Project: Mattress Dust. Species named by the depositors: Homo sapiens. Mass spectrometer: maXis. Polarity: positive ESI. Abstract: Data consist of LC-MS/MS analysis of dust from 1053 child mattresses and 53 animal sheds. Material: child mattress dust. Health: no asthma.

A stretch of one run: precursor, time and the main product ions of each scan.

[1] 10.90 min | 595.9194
<pre>
[97.102,22%]
[102.067,29%]
[133.085,91%]
[144.076,22%]
[166.088,47%]
[177.113,100%]
[178.114,24%]
[210.114,34%]
[221.139,25%]
[311.296,44%]
[333.193,48%]
[377.210,39%]
[569.312,34%]
</pre>

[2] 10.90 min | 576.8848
<pre>
[133.085,5%]
[144.076,11%]
[166.088,6%]
[177.113,9%]
[188.101,4%]
[221.140,5%]
[419.218,4%]
[421.249,4%]
[576.883,100%]
</pre>

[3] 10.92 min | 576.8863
<pre>
[133.085,11%]
[144.075,4%]
[166.090,4%]
[177.112,10%]
[188.102,4%]
[221.141,6%]
[333.190,3%]
[377.210,6%]
[499.360,3%]
[569.318,3%]
[570.309,4%]
[576.884,100%]
</pre>

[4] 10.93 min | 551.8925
<pre>
[133.088,100%]
[144.075,47%]
[166.089,20%]
[177.111,40%]
[188.100,18%]
[221.136,20%]
[309.183,21%]
[311.285,17%]
[333.190,41%]
[377.208,17%]
[421.228,37%]
[463.256,24%]
</pre>

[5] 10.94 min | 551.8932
<pre>
[124.078,14%]
[133.085,56%]
[144.076,42%]
[166.091,39%]
[177.110,100%]
[188.102,21%]
[221.137,20%]
[287.149,13%]
[331.167,16%]
[333.186,27%]
[334.192,13%]
[377.213,27%]
[421.241,18%]
[443.284,15%]
[469.338,16%]
[499.349,16%]
[525.284,15%]
</pre>

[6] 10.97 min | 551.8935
<pre>
[133.086,100%]
[144.077,73%]
[166.087,48%]
[177.113,64%]
[221.134,29%]
[333.189,49%]
[421.243,52%]
[481.264,34%]
</pre>

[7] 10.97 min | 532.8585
<pre>
[133.086,11%]
[144.076,7%]
[166.089,4%]
[177.111,12%]
[188.103,6%]
[333.190,8%]
[377.219,4%]
[525.289,4%]
[532.860,100%]
</pre>

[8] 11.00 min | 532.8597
<pre>
[133.086,7%]
[144.075,8%]
[177.111,8%]
[221.140,8%]
[525.284,14%]
[532.857,100%]
</pre>

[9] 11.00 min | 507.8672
<pre>
[133.086,100%]
[144.076,76%]
[166.093,34%]
[177.111,76%]
[377.214,47%]
[421.234,30%]
[465.261,36%]
[481.257,40%]
</pre>

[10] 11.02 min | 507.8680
<pre>
[133.086,100%]
[144.075,99%]
[166.087,36%]
[177.113,97%]
[221.141,38%]
[333.189,66%]
[377.210,62%]
[421.242,61%]
[457.305,35%]
[481.257,62%]
[482.257,34%]
</pre>

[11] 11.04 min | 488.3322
<pre>
[177.114,5%]
[481.255,6%]
[488.330,100%]
</pre>

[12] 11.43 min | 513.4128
<pre>
[513.412,100%]
</pre>

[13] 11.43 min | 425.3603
<pre>
[424.489,14%]
[425.361,100%]
[425.491,5%]
</pre>

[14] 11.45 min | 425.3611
<pre>
[270.310,1%]
[425.360,100%]
</pre>
